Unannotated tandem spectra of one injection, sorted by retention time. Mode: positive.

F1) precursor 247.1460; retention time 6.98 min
m/z                   RelativeIntensity (%)
===========================================
91.0508               12
97.9986               32
115.0551              28
121.0338              16
122.1028              15
123.9801              12
124.0916              100
131.0908              14
133.1044              17
135.1036              13
145.1030              18
147.0854              17
148.0940              16
149.0567              13
159.1146              18
176.0898              25
191.0840              29
201.0770              13
203.1993              12
204.1738              13
205.0858              17
219.1010              12
220.1070              16
230.1474              12
232.1143              13
233.1085              20
233.1192              22
233.1521              13

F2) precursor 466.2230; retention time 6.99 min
m/z                   RelativeIntensity (%)
===========================================
89.0652               100
115.0971              45
117.0507              36
117.0735              36
120.0843              36
166.1221              32
177.1445              33
181.1323              54
192.0951              37
231.2133              40
233.0823              31
258.9351              31
279.1510              32
289.2025              40
308.1821              28
329.2367              38
333.2141              31
340.2586              28
389.2327              41
390.2549              32
405.2642              37
407.2390              34
435.3240              37
442.3145              74
448.2737              36
448.3382              33
449.3541              46
452.3669              47

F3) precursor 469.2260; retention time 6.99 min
m/z                   RelativeIntensity (%)
===========================================
99.0428               18
100.1108              46
112.0790              26
114.0887              52
135.0808              29
149.0218              22
151.0834              23
156.0962              19
184.1694              19
195.1355              21
215.0641              30
217.1023              100
219.1393              33
219.1623              25
258.1921              21
268.7108              20
277.1729              31
295.1925              18
295.2142              31
340.2145              23
356.2452              21
361.8136              19
364.2229              17
386.0645              19
397.3015              20
410.3079              20
439.3765              23
441.2499              17

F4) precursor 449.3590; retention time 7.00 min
m/z                   RelativeIntensity (%)
===========================================
100.1162              7
149.0195              3
186.1207              5
225.1984              100
226.1993              13
299.1257              4
333.2077              4
379.1681              3
408.2162              3
409.2269              5

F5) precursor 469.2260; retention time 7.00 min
m/z                   RelativeIntensity (%)
===========================================
100.1107              54
114.1285              48
135.0754              42
137.1038              64
152.1093              42
189.0576              53
209.1664              41
210.1505              44
216.1615              59
217.1071              87
217.1154              53
220.2052              39
233.0821              42
246.1284              41
257.1248              62
265.2314              48
268.1914              57
277.1846              58
295.1936              59
319.1285              56
336.1791              65
347.1662              100
383.1334              40
397.2732              39
405.2906              40
406.2162              57
409.1063              41
451.2131              62

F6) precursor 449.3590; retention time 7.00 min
m/z                   RelativeIntensity (%)
===========================================
114.0906              22
118.0671              6
135.0783              7
138.1022              7
143.1074              7
207.0616              9
219.1374              6
225.1983              100
226.1958              26
236.1099              8
252.0869              7
263.1376              7
280.1157              7
281.1338              8
299.1208              7
299.1337              17
299.1621              6
330.0888              8
343.1922              6
367.1011              10
368.1591              8
386.2997              9
389.2339              6
404.1942              6
408.2328              8
409.1547              9
431.2129              8
432.2647              14

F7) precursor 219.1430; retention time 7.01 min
m/z                   RelativeIntensity (%)
===========================================
91.0570               7
93.0692               3
105.0703              14
107.0865              4
117.0692              4
119.0858              22
121.1013              14
121.1084              6
123.0835              5
127.0603              3
129.0700              3
131.0835              5
133.0670              4
133.1007              30
134.1053              5
135.1186              6
145.0985              5
147.0795              4
147.1180              9
160.1322              4
161.0963              12
161.1338              16
170.1114              7
187.1142              8
188.1210              8
203.1432              100
204.1456              14
204.1567              3

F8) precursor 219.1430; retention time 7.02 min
m/z                   RelativeIntensity (%)
===========================================
79.0555               3
93.0716               3
105.0709              14
107.0869              4
119.0867              31
121.1017              21
131.0875              4
133.1025              20
134.1061              3
135.1150              3
143.0846              4
145.0998              6
147.1143              6
161.0965              9
161.1328              14
163.1134              5
170.1135              4
173.0959              5
175.1499              6
187.1115              7
187.1219              3
188.1228              5
203.1428              100
204.1482              12

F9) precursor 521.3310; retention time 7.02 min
m/z                   RelativeIntensity (%)
===========================================
156.0766              41
156.1471              50
167.0700              35
174.1581              49
189.0609              42
197.1303              54
207.0636              42
217.1278              50
225.1539              63
251.0888              49
254.2123              34
264.1369              38
278.1836              85
281.1746              38
312.1952              67
325.2361              36
376.7008              47
384.7584              100
405.1902              44
421.1855              40
422.3301              40
471.2398              39
482.2079              45
493.2070              35
499.8620              42
503.2724              44
504.2819              39
512.1620              36

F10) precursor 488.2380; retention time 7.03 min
m/z                   RelativeIntensity (%)
===========================================
99.0427               77
102.0633              31
149.0271              100
158.1021              30
167.1008              31
183.1711              33
186.1183              34
189.0548              41
207.0572              41
207.0673              70
209.1643              28
224.1234              41
228.1609              27
265.1068              79
267.2167              35
268.2142              39
279.0809              30
297.0464              35
312.2770              49
376.2076              40
393.2161              53
404.0940              45
406.0306              25
408.3502              36
410.3356              41
428.3027              39
471.2728              66
483.6726              35

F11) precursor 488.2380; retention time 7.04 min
m/z                   RelativeIntensity (%)
===========================================
123.0815              35
198.1146              36
207.0608              58
207.0805              53
233.1062              60
233.1680              31
236.1436              33
265.1115              100
267.0915              41
278.1651              58
293.2162              31
297.0424              37
319.1718              49
321.7463              31
340.1323              35
344.1097              40
351.1003              45
356.0939              31
358.2001              48
359.2884              33
366.1224              31
382.3172              33
399.2245              31
435.2591              30
448.2166              47
457.2206              30
469.6794              95
470.2514              33

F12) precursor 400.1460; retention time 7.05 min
m/z                   RelativeIntensity (%)
===========================================
101.0063              6
109.0651              6
114.0984              18
135.0886              7
138.0778              7
167.1149              8
170.1623              7
174.0662              6
180.1428              7
211.0949              10
230.1337              7
254.1579              11
265.1528              14
266.2352              6
275.0846              11
284.1636              6
284.1823              6
285.7101              6
292.1085              17
292.1540              7
300.0531              11
310.1789              6
321.1703              6
342.0683              6
359.2256              6
382.1589              100
382.1736              66
383.1670              27

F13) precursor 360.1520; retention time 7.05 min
m/z                   RelativeIntensity (%)
===========================================
97.0994               3
105.0755              4
107.0482              8
121.0299              3
122.1129              4
135.0815              100
136.0784              3
136.0873              4
155.0233              4
161.0962              14
162.0930              4
185.1992              3
189.0920              72
190.0953              4
191.0772              8
208.0953              3
213.2007              5
217.0817              3
217.0905              5
235.0958              7
254.8595              3
259.2088              5
262.1841              4
264.0905              4
292.1195              3
296.1768              5
301.2203              3
319.1650              3

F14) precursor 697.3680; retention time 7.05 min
m/z                   RelativeIntensity (%)
===========================================
118.0736              24
120.0818              62
120.0923              65
136.0883              25
146.0581              51
224.1942              20
241.1591              22
252.1946              100
265.1138              54
265.1230              96
265.1334              83
266.1158              19
272.0564              16
347.2137              16
377.6927              16
399.1586              18
445.2618              24
498.2881              20
516.3022              73
516.3212              49
516.8510              19
517.3128              30
552.1646              20
552.7358              20
564.7830              17
651.2144              16
674.9904              25
680.3907              17

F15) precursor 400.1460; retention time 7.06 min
m/z                   RelativeIntensity (%)
===========================================
69.0468               5
97.0701               5
100.1129              6
109.1027              7
123.1140              6
135.0838              12
149.1339              5
171.0794              5
189.1091              6
190.9509              6
218.1183              6
219.1153              7
228.1762              5
231.1089              7
241.0188              6
242.1615              5
275.0905              16
282.1455              8
283.1531              6
316.0479              5
324.1587              9
341.1722              5
359.1854              7
359.2141              8
360.1869              6
382.1608              100
383.1554              11
383.1741              15

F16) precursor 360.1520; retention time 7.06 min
m/z                   RelativeIntensity (%)
===========================================
70.0796               5
98.1015               5
100.1122              11
107.0500              7
114.0941              12
119.0911              8
121.0346              7
133.1076              12
135.0817              100
136.0654              5
136.0865              6
138.0956              5
147.0572              5
161.0915              6
163.1168              5
180.1174              4
189.0889              52
190.8847              7
191.0324              5
217.0934              6
237.1735              6
248.1579              5
261.1112              5
278.1744              5
278.2105              9
298.1820              5
309.2662              7
344.1151              6

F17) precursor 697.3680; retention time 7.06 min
m/z                   RelativeIntensity (%)
===========================================
120.0786              28
120.0850              25
146.0714              39
188.1059              26
207.0602              22
232.0464              22
247.1173              22
252.2005              29
254.1762              24
254.2255              43
265.1035              26
265.1252              100
355.1413              26
399.1148              42
455.1828              22
455.2049              32
510.4184              23
517.3369              35
560.2886              24
593.3214              21
607.9365              37
641.2712              21
675.4968              43
679.3046              41
680.4807              47
683.3460              21
689.4368              37
697.3670              62

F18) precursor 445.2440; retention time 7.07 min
m/z                   RelativeIntensity (%)
===========================================
206.0473              57
240.2335              100
241.2381              8
307.2711              12

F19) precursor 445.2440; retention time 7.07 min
m/z                   RelativeIntensity (%)
===========================================
206.0462              64
240.2328              100
241.2321              8
241.2422              4
307.2744              13
308.2772              4

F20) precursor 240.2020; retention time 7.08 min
m/z                   RelativeIntensity (%)
===========================================
57.0703               18
57.0756               8
67.0532               22
69.0724               12
71.0890               25
81.0699               28
85.1009               9
95.0828               65
95.0891               100
107.0954              10
109.0998              64
109.1057              25
110.1092              12
143.0858              16
168.0811              8
183.1768              37
183.1867              9
184.1076              21
184.1798              8
185.1159              13
196.1096              17
196.1253              10
198.1363              11
210.1273              24
211.1384              22
225.1465              14
225.1564              9
225.1640              9

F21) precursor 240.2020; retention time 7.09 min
m/z                   RelativeIntensity (%)
===========================================
57.0724               35
67.0540               10
71.0868               32
81.0739               29
83.0861               12
85.1025               21
95.0848               100
95.0924               47
97.1024               21
109.1012              94
123.1170              18
143.0888              12
157.1046              12
157.1123              9
165.1685              13
183.1750              65
184.1153              21
185.1185              13
185.1358              14
194.1094              10
196.1118              19
196.1236              13
210.1254              31
211.1337              20
212.1358              12
224.1451              18
225.1457              17
226.1595              13

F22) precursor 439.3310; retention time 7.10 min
m/z                   RelativeIntensity (%)
===========================================
95.0859               43
107.0865              30
109.1025              49
119.0852              27
121.1009              42
123.1188              27
133.1035              24
135.1184              26
145.1027              42
147.1175              34
149.1315              46
159.1176              30
161.1343              62
173.1353              35
175.1494              28
177.1652              30
187.1476              40
189.1608              25
189.1694              28
201.1606              25
215.1790              35
227.1799              33
245.1907              55
253.1943              35
255.2104              33
271.2090              51
367.3014              24
421.3493              100

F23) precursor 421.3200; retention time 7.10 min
m/z                   RelativeIntensity (%)
===========================================
95.0874               73
107.0867              99
109.0997              59
119.0839              58
121.1003              46
133.1006              56
135.1164              50
149.1327              47
157.1042              46
159.1160              44
161.1340              47
163.1484              83
171.1184              45
173.1340              53
175.1491              48
177.1629              53
185.1304              44
187.1485              59
189.1632              58
201.1666              69
203.1821              44
213.1668              52
215.1818              100
227.1799              86
267.2106              59
269.2260              57
363.3030              45
403.3377              66

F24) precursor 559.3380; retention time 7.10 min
m/z                   RelativeIntensity (%)
===========================================
118.0886              5
237.1871              25
265.1808              6
308.2594              10
336.1852              3
336.2553              58
337.2597              10
354.2658              65
355.2672              11
382.2582              9
382.2768              3
400.2723              6
407.3249              18
408.3351              3
435.3206              11
453.3321              100
454.3349              21
481.3270              11
499.3383              14
500.3444              4

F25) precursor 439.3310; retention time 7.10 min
m/z                   RelativeIntensity (%)
===========================================
95.0859               34
107.0878              28
109.1020              48
119.0892              36
121.1023              41
133.1048              25
135.1179              33
149.1318              33
159.1186              67
161.1337              46
163.1520              21
173.1318              31
175.1501              24
177.1640              39
187.1511              36
189.1651              42
215.1801              35
227.1795              31
241.1979              22
245.1885              29
253.1993              28
255.2144              29
259.2094              21
271.2067              59
285.2224              29
367.2986              23
421.3510              100
422.3543              39

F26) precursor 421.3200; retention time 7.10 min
m/z                   RelativeIntensity (%)
===========================================
95.0861               33
105.0726              32
107.0831              38
107.0905              37
109.1029              74
119.0857              45
121.1008              65
133.1009              53
135.1176              63
145.1016              58
159.1169              71
161.1343              56
163.1509              98
173.1322              59
175.1505              72
177.1656              84
187.1510              57
189.1667              40
201.1638              32
213.1639              45
215.1797              83
227.1806              100
229.1914              38
229.2027              30
255.2086              41
255.2248              39
267.2131              50
285.2291              29

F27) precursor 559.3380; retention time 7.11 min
m/z                   RelativeIntensity (%)
===========================================
72.0825               5
118.0901              6
201.1662              4
237.1829              11
237.1944              7
265.1133              3
265.1782              7
296.1573              4
308.2568              15
336.2537              59
337.2557              9
337.2686              5
354.2634              66
355.2677              9
364.2510              4
382.2526              8
382.2655              8
383.2656              4
400.2757              3
407.3242              16
408.3277              8
435.3229              7
436.3263              3
453.3333              100
454.3390              21
481.3246              11
499.3412              18

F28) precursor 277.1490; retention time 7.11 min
m/z                   RelativeIntensity (%)
===========================================
79.0549               15
81.0690               12
81.0760               9
91.0549               5
93.0667               11
93.0728               12
95.0807               5
105.0723              13
107.0938              5
109.0698              9
119.0853              6
129.0726              4
133.1017              4
135.0812              5
137.0600              100
137.0720              15
142.0829              7
143.0962              5
147.1184              6
174.1078              5
175.1191              6
199.1095              4
201.0449              6
201.0528              8
203.1906              4
220.0817              5
220.0899              6
231.1068              4

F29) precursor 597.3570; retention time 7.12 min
m/z                   RelativeIntensity (%)
===========================================
128.0664              21
133.1041              23
147.1212              20
149.1341              26
159.1148              18
177.1708              19
182.0781              29
182.0859              20
187.1483              17
207.0723              23
224.2035              52
227.1800              37
245.1895              29
253.2040              19
259.2076              29
267.2176              34
287.2238              18
328.1370              20
363.2415              17
403.3327              100
411.1691              24
421.3401              48
421.3567              44
524.2747              28
576.2748              27
579.3674              62
579.3815              18
580.3870              37

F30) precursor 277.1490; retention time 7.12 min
m/z                   RelativeIntensity (%)
===========================================
67.0552               6
79.0594               9
81.0670               6
81.0721               28
91.0503               5
91.0569               6
93.0697               14
95.0842               6
105.0704              14
107.0832              7
107.0901              8
109.0703              11
109.1029              6
111.0422              10
119.0860              13
119.0930              7
121.1002              8
125.0623              5
137.0618              100
145.0984              13
145.1077              5
147.1221              10
151.0771              8
161.0995              8
201.0427              8
201.0598              8
213.1693              8
263.1739              10

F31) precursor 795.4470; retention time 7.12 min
m/z                   RelativeIntensity (%)
===========================================
113.0919              2
163.0620              6
268.1937              3
352.1543              2
421.3471              30
422.3436              2
422.3575              2
439.3491              22
439.3626              39
440.3598              11
440.3728              6
455.3486              2
457.3797              2
482.4046              2
489.1689              2
511.2060              5
527.6650              2
580.3726              2
583.4444              5
597.3554              2
597.3893              9
598.3915              2
609.7214              2
622.3755              3
678.3383              4
742.9410              3
778.3444              2
795.4384              100

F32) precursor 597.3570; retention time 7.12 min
m/z                   RelativeIntensity (%)
===========================================
135.0858              54
155.1150              53
184.1326              37
207.0718              35
227.1861              30
228.1647              42
229.0473              43
267.2122              32
283.2057              37
317.0253              33
318.7828              48
403.3358              83
422.3915              28
440.2616              32
453.8416              69
462.3145              32
463.2185              30
465.3402              30
467.9641              37
480.3932              41
507.6861              34
552.5615              35
579.3619              30
579.3790              32
580.3911              80
589.4048              54
590.3903              49
597.3601              100

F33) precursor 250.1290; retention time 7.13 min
m/z                   RelativeIntensity (%)
===========================================
220.1104              7
221.1124              4
221.1254              6
222.1274              14
223.1329              3
234.1280              5
235.1362              100
236.1399              17

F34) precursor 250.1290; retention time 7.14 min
m/z                   RelativeIntensity (%)
===========================================
220.1190              3
221.1184              5
222.1367              14
234.1291              4
235.1359              100
236.1407              13

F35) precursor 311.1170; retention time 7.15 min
m/z                   RelativeIntensity (%)
===========================================
93.0680               78
95.0877               53
111.1173              47
121.0993              43
129.0644              60
131.0891              100
133.1022              45
150.0564              47
153.1243              43
161.1045              45
163.0508              47
177.1229              55
183.1117              53
191.0909              53
197.1205              48
208.1221              53
209.1109              52
209.1213              47
210.8839              57
219.1359              57
227.1022              53
227.1106              44
227.1834              82
251.1019              75
275.1852              45
281.7335              60
297.0885              47
305.7502              52

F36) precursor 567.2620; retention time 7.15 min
m/z                   RelativeIntensity (%)
===========================================
118.0664              12
120.0808              6
127.1162              7
146.0592              65
146.0666              22
156.1366              5
156.1480              6
175.0837              5
184.1331              36
193.1015              6
203.0827              100
204.0823              7
236.1136              4
265.0839              6
282.1128              22
293.1275              7
321.1303              6
327.1335              18
327.1485              3
328.1349              3
329.1778              5
329.1894              15
339.1321              5
366.1543              5
367.1354              4
384.1588              11
386.2122              4
471.7038              4

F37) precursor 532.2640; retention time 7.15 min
m/z                   RelativeIntensity (%)
===========================================
81.0698               40
89.0610               46
134.0597              37
135.0797              37
166.1667              36
183.1213              38
184.1718              100
197.0943              37
237.1649              46
246.1337              66
256.2722              41
262.1418              47
289.1880              44
291.1231              40
340.2665              70
347.1867              46
362.0057              37
372.2375              35
375.1441              43
387.0720              36
428.2446              75
481.1111              56
491.2451              45
491.7466              44
493.1166              35
515.1954              38
515.2232              74
525.2953              58

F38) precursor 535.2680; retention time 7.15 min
m/z                   RelativeIntensity (%)
===========================================
100.1109              59
123.0511              68
159.0857              57
163.0954              54
201.1122              81
217.1210              43
221.1441              59
230.1652              42
253.1609              69
257.0497              39
265.1107              53
265.1970              39
317.1819              53
320.1367              39
351.2010              42
367.1118              47
371.1859              100
395.1007              51
401.2327              41
436.2479              46
436.3408              47
447.2239              59
489.2600              38
489.3038              70
492.1134              39
506.2981              99
518.2573              66
521.4783              85

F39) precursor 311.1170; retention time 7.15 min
m/z                   RelativeIntensity (%)
===========================================
95.0862               39
97.1064               24
109.1059              64
125.0567              40
135.0887              25
137.0966              46
144.0759              24
149.0402              91
150.0974              36
154.1264              25
159.0891              26
161.0476              42
171.9890              35
177.0952              24
181.1633              32
183.1609              36
187.1134              27
195.1258              89
196.0763              29
197.0570              24
235.1358              32
238.1183              35
248.1433              31
254.1070              26
276.0934              25
280.2097              27
294.2273              100
295.9580              25

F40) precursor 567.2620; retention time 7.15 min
m/z                   RelativeIntensity (%)
===========================================
118.0659              3
127.1112              5
146.0614              91
156.1403              10
175.0892              9
182.0778              5
182.0855              5
184.1367              36
203.0827              100
204.0847              8
239.1031              7
264.1031              4
265.0973              4
282.1116              10
282.1251              4
283.1144              4
293.1277              5
293.1422              4
294.1259              3
327.1316              12
327.1448              7
329.1892              16
339.1332              4
366.1482              10
384.1525              10

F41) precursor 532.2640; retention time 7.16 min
m/z                   RelativeIntensity (%)
===========================================
69.0704               44
99.0384               59
99.0506               39
107.0585              37
133.0874              54
144.0855              56
173.0640              52
233.0853              40
265.1080              59
282.1296              44
289.2560              44
305.1050              41
325.7669              50
362.6946              100
381.7988              44
382.1238              38
397.2554              41
399.2917              42
403.2249              44
421.2036              55
433.2036              39
437.2514              55
438.2445              64
491.2458              48
491.7334              48
492.2303              52
493.3950              38
515.2355              45

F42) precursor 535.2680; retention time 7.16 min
m/z                   RelativeIntensity (%)
===========================================
69.0347               33
88.0804               26
133.0873              30
137.1097              26
166.1244              38
173.1244              29
202.1326              24
228.1452              26
247.1776              28
265.1398              27
281.0952              33
296.0548              45
307.1355              65
330.2083              29
385.2492              30
392.3177              60
398.1468              62
403.1393              38
405.2216              35
408.0175              24
434.1864              28
461.2212              31
478.1878              36
486.7535              25
487.7755              35
517.2255              100
517.2980              47
526.2812              38

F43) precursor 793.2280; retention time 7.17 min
m/z                   RelativeIntensity (%)
===========================================
467.3260              1
483.1792              1
496.3424              1
526.5043              1
536.3412              1
570.2982              2
595.8925              1
670.0460              1
689.3146              1
689.8086              1
700.3117              1
714.3373              1
739.7917              1
766.2410              1
782.5217              1
788.3871              1
793.2339              100

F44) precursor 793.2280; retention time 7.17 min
m/z                   RelativeIntensity (%)
===========================================
146.0635              1
147.0986              1
239.1483              1
239.1629              1
275.1445              1
283.1505              1
296.1485              1
421.3362              1
447.1118              1
463.8474              1
464.1694              1
481.2676              1
539.1257              1
554.3492              1
576.1317              1
579.2291              1
616.8074              1
630.8074              1
635.7888              1
643.9571              1
662.8115              1
709.4433              1
773.0260              1
776.3922              1
777.4639              1
778.6096              1
780.8907              1
793.2332              100

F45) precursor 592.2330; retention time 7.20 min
m/z                   RelativeIntensity (%)
===========================================
110.0690              28
110.0743              66
138.0866              19
146.0633              48
156.0773              100
156.0879              29
157.0809              23
163.0892              27
227.0882              20
241.1713              18
273.1047              29
274.1206              41
274.1292              30
290.1619              18
319.1426              34
347.6923              36
392.1803              18
430.1777              59
437.1749              25
437.1914              35
471.2322              20
475.7073              29
487.1751              19
546.2405              22
546.2644              19
547.2187              18
575.2785              18
575.3155              22

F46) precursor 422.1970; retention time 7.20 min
m/z                   RelativeIntensity (%)
===========================================
72.0806               60
72.0876               19
96.0469               10
109.1030              10
110.0721              100
112.0761              10
118.0665              16
119.0710              10
121.0989              10
123.1203              12
146.0602              43
147.1159              17
149.1331              13
156.0756              88
156.0857              17
163.0854              18
177.1632              10
202.1652              15
224.1998              20
227.1878              13
236.1052              13
241.2310              14
274.1190              34
275.1225              12
315.1873              16
322.8160              12
347.1809              14
409.1848              12

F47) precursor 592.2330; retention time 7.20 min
m/z                   RelativeIntensity (%)
===========================================
110.0702              14
146.0641              29
147.0775              14
154.1187              13
156.0763              100
156.0868              14
163.0867              19
203.0893              13
228.1637              11
229.1006              13
254.2168              22
265.1040              12
273.0864              12
274.1189              34
288.1665              11
294.0794              20
317.2323              11
329.2104              11
430.1753              14
437.1935              45
438.1807              16
483.2543              13
511.2261              13
511.9001              11
518.1971              10
546.2562              23
575.2401              14
575.2585              16

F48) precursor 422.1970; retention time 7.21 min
m/z                   RelativeIntensity (%)
===========================================
72.0818               55
73.0907               11
88.1012               10
95.0851               22
96.0519               24
105.0697              10
107.0845              19
110.0676              31
110.0746              29
113.1086              11
119.0957              14
123.0893              17
133.0977              14
146.0593              37
156.0774              100
159.1292              23
171.1272              12
189.1753              12
217.1971              21
260.1331              11
274.1210              11
283.1163              12
283.2494              16
297.2621              13
302.1258              11
322.1501              13
339.2021              16
379.1301              12

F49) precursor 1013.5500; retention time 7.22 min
m/z                   RelativeIntensity (%)
===========================================
163.0633              3
405.3519              12
423.3622              100
424.3688              22
493.3617              7
493.3784              6
511.3817              36
512.3871              16
529.3945              4
581.3840              23
582.3888              5
599.3896              4
669.4017              8
670.4056              4
687.4174              4
688.4062              3
705.4114              4
706.4142              3
867.4761              7

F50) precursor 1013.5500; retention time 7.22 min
m/z                   RelativeIntensity (%)
===========================================
147.0696              4
305.0913              3
309.1325              4
405.3516              6
406.3567              6
423.3623              100
424.3669              15
441.3783              4
493.3754              9
511.3801              45
512.3725              6
512.3910              6
529.4030              7
581.3868              15
599.3890              6
599.4116              4
600.4027              4
651.4045              6
669.3877              9
669.4163              5
675.4617              4
687.4148              5
688.4163              5
688.4399              4
867.4686              10
868.4842              5

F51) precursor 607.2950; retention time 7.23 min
m/z                   RelativeIntensity (%)
===========================================
70.0653               6
146.0595              12
156.1383              3
215.1192              5
228.1028              5
243.1133              16
245.1290              11
259.1075              28
279.1339              100
280.1377              12
329.1857              25
330.1902              4
367.1651              8
379.1652              6
396.1920              12
424.1850              7

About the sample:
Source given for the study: cover crops
Preparation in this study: Root exudates analyzed by UPLC coupled to Xevo G2-XS Q-TOF mass spectrometer in fast DDA mode.
Run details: material: root exudate
Study: CoverCrop RootExudates LCMS/MS DDA
